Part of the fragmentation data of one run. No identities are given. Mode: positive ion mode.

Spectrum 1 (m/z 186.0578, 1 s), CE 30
++++ [above 60% of base peak] | 186.0583
++ [5-25%] | 106.0652
+ [below 5%] | 93.0573 168.0476

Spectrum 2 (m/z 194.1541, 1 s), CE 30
++++ [above 60% of base peak] | 194.1541
++ [5-25%] | 135.0442
+ [below 5%] | 98.0601 104.0708

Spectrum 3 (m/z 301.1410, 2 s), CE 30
++++ [above 60% of base peak] | 301.1434
+ [below 5%] | 106.0651 107.0683 164.9208 219.2081

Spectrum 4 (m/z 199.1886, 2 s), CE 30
++++ [above 60% of base peak] | 199.1889
+ [below 5%] | 74.0965 100.0757

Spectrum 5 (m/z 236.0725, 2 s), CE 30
++++ [above 60% of base peak] | 104.0708
+++ [25-60%] | 219.0475
++ [5-25%] | 133.1045 135.0834 141.0005 171.1197 217.8854 236.0710
+ [below 5%] | 95.0493 187.1935 189.7744 232.9785

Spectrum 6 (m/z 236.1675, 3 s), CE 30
++++ [above 60% of base peak] | 104.0707
+++ [25-60%] | 219.0477 236.1675
++ [5-25%] | 133.1041 135.0839 141.0002 171.1198
+ [below 5%] | 85.9860 100.0381 219.2017

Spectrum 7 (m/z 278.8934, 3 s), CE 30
++++ [above 60% of base peak] | 149.0235
++ [5-25%] | 80.9480
+ [below 5%] | 167.0339 205.0854

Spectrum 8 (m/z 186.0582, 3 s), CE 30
++++ [above 60% of base peak] | 186.0583
++ [5-25%] | 106.0653
+ [below 5%] | 93.0574 168.0478

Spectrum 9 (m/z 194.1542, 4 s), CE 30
++++ [above 60% of base peak] | 194.1541
++ [5-25%] | 135.0441
+ [below 5%] | 98.0601 104.0709

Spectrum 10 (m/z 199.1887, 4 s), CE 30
++++ [above 60% of base peak] | 199.1890
+ [below 5%] | 74.0967

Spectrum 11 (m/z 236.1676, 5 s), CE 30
++++ [above 60% of base peak] | 104.0707
+++ [25-60%] | 219.0475 236.1683
++ [5-25%] | 133.1046 135.0831 141.0003 171.1195
+ [below 5%] | 95.0497 143.0885 153.0265 165.2150 219.2257

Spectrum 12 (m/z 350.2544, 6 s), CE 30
++++ [above 60% of base peak] | 133.1045 171.1201
+++ [25-60%] | 350.2545
++ [5-25%] | 105.0729 135.0835 143.0886 218.1575
+ [below 5%] | 90.9769 115.0946 189.8614

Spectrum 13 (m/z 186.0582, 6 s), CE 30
++++ [above 60% of base peak] | 186.0583
++ [5-25%] | 106.0653
+ [below 5%] | 93.0574 168.0478

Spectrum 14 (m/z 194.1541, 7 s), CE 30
++++ [above 60% of base peak] | 194.1541
+ [below 5%] | 98.0603 104.0706 129.0734 135.0443

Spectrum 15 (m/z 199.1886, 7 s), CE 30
++++ [above 60% of base peak] | 199.1889
+ [below 5%] | 74.0966 80.9480

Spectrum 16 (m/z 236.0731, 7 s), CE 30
++++ [above 60% of base peak] | 104.0708 219.0478
+++ [25-60%] | 171.1203
++ [5-25%] | 133.1044 135.0835 141.0010 217.8917 236.0710
+ [below 5%] | 95.0497

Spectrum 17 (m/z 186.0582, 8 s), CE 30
++++ [above 60% of base peak] | 186.0583
++ [5-25%] | 106.0653
+ [below 5%] | 93.0574 168.0476

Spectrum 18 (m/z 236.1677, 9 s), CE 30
++++ [above 60% of base peak] | 104.0707
+++ [25-60%] | 219.0480 236.1678
++ [5-25%] | 133.1045 135.0835 141.0006 171.1201
+ [below 5%] | 95.0498 105.0726 116.1544 222.0749

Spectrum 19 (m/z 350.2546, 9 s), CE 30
++++ [above 60% of base peak] | 171.1200
+++ [25-60%] | 133.1044 350.2549
++ [5-25%] | 105.0735 135.0838 143.0886 218.1576
+ [below 5%] | 80.9481 82.9449 109.0317 115.0936 219.2398 317.1020

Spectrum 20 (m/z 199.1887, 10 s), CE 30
++++ [above 60% of base peak] | 199.1889
+ [below 5%] | 74.0965 80.9480

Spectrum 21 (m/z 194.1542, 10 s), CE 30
++++ [above 60% of base peak] | 194.1541
+ [below 5%] | 98.0601 104.0706 135.0442

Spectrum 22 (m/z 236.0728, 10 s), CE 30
++++ [above 60% of base peak] | 104.0707 219.0478
++ [5-25%] | 133.1045 141.0006 171.1207 236.0721
+ [below 5%] | 90.9770 135.0837 166.9990 219.2217

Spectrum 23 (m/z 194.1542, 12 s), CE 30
++++ [above 60% of base peak] | 194.1541
++ [5-25%] | 135.0442
+ [below 5%] | 98.0601 104.0706

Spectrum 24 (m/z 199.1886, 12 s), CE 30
++++ [above 60% of base peak] | 199.1889
+ [below 5%] | 74.0966 80.9480

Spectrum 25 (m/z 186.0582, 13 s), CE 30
++++ [above 60% of base peak] | 186.0583
++ [5-25%] | 106.0653
+ [below 5%] | 93.0574 168.0479

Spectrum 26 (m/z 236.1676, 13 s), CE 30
++++ [above 60% of base peak] | 104.0708
+++ [25-60%] | 219.0478 236.1676
++ [5-25%] | 133.1046 135.0839 141.0008 171.1198 219.2421
+ [below 5%] | 195.9169

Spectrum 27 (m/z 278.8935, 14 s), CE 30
++++ [above 60% of base peak] | 149.0235
++ [5-25%] | 80.9480
+ [below 5%] | 90.9767 205.0858

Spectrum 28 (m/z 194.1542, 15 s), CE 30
++++ [above 60% of base peak] | 194.1542
+ [below 5%] | 98.0602 104.0704 135.0441

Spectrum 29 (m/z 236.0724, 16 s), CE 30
++++ [above 60% of base peak] | 104.0708 219.0477
++ [5-25%] | 133.1048 135.0838 141.0003 171.1203 236.0714

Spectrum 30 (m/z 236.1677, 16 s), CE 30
++++ [above 60% of base peak] | 104.0707
+++ [25-60%] | 219.0481 236.1683
++ [5-25%] | 133.1050 135.0841 141.0005 171.1200
+ [below 5%] | 95.0495 105.0732 159.0835 219.2377

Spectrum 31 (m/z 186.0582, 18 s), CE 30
++++ [above 60% of base peak] | 186.0583
++ [5-25%] | 106.0653
+ [below 5%] | 93.0574 168.0477

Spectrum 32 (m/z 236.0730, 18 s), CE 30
++++ [above 60% of base peak] | 104.0708
+++ [25-60%] | 219.0476
++ [5-25%] | 133.1048 141.0008 171.1197
+ [below 5%] | 90.9764 95.0486 105.0727 135.0844 154.9095 160.8054 184.9156

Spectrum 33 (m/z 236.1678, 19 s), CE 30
++++ [above 60% of base peak] | 104.0708
+++ [25-60%] | 219.0480 236.1680
++ [5-25%] | 133.1049 135.0838 141.0010 171.1200
+ [below 5%] | 84.9604 104.9100 219.2486

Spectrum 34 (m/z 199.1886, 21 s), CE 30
++++ [above 60% of base peak] | 199.1889
+ [below 5%] | 74.0966 80.9479

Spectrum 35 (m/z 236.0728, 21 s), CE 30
++++ [above 60% of base peak] | 104.0708 219.0478
++ [5-25%] | 133.1044 135.0842 141.0007 171.1203 217.9018 236.0730
+ [below 5%] | 105.0733 193.0725

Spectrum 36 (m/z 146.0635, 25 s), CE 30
++++ [above 60% of base peak] | 146.0616
+++ [25-60%] | 82.0652 98.0601 101.0422
++ [5-25%] | 75.0264 81.0337 87.0265 87.0445
+ [below 5%] | 70.0651 86.0603 104.0708 107.9694 129.0368 133.0805

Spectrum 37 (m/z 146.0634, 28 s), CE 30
++++ [above 60% of base peak] | 146.0603
+ [below 5%] | 80.1054 82.0651 87.0263 98.0604 101.0422 118.0655 128.0495

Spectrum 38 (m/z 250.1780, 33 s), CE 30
++++ [above 60% of base peak] | 250.1780
+ [below 5%] | 218.1318

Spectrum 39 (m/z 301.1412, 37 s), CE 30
++++ [above 60% of base peak] | 301.1438
+ [below 5%] | 106.0646 146.8486

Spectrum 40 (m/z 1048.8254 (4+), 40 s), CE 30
++++ [above 60% of base peak] | 70.0653 86.0966 120.0809 211.1442 866.3719
+++ [25-60%] | 72.0809 169.0976 183.1495 310.2128 360.1222 367.2345 507.1905 867.3784 928.5449 928.8743 929.2043 1029.5798 1030.0834 1103.1156 1103.6172 1104.1222 1153.1544 1237.7140 1238.2070 1238.7048 1392.3356 1392.7897 1393.2899

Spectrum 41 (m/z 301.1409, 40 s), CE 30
++++ [above 60% of base peak] | 301.1439
+ [below 5%] | 106.0650 165.0341 219.2349

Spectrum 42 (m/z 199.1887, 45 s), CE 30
++++ [above 60% of base peak] | 199.1889
+ [below 5%] | 74.0967 84.9599

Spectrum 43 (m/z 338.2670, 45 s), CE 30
++++ [above 60% of base peak] | 338.2669
+ [below 5%] | 219.2182

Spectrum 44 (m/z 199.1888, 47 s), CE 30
++++ [above 60% of base peak] | 199.1889
+ [below 5%] | 74.0966 84.9599

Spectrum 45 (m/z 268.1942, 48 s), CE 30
++++ [above 60% of base peak] | 211.1233 268.1927
++ [5-25%] | 184.0948 253.1699
+ [below 5%] | 167.0688 183.0918 211.0895 219.2075

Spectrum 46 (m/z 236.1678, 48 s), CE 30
++++ [above 60% of base peak] | 104.0707
+++ [25-60%] | 219.0474 236.1679
++ [5-25%] | 133.1046 135.0837 171.1200
+ [below 5%] | 84.9602 109.1096 141.0004 143.0898 159.0665 212.8704 219.2088 230.8797

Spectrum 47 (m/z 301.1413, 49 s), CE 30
++++ [above 60% of base peak] | 301.1436
+ [below 5%] | 106.0650 161.0965 173.1332 219.2262

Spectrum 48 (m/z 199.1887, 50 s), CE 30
++++ [above 60% of base peak] | 199.1890
+ [below 5%] | 74.0964 84.9598

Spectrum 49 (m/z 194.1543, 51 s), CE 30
++++ [above 60% of base peak] | 194.1542
+ [below 5%] | 98.0601 104.0703 129.0729 135.0443

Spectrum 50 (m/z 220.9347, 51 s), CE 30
++++ [above 60% of base peak] | 90.9768
++ [5-25%] | 137.0598 165.0549 193.1226
+ [below 5%] | 84.9600 95.8904 151.1121 219.2013

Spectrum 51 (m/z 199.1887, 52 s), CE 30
++++ [above 60% of base peak] | 199.1889
+ [below 5%] | 74.0964 84.9599

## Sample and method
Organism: Arabidopsis thaliana
MS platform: Thermo Q Exactive HF hybrid Orbitrap
Material: plant tissue
Method: lipidomics, CSH C18, positive mode
Dataset: Arabidopsis Nit1 knockout metabolomics
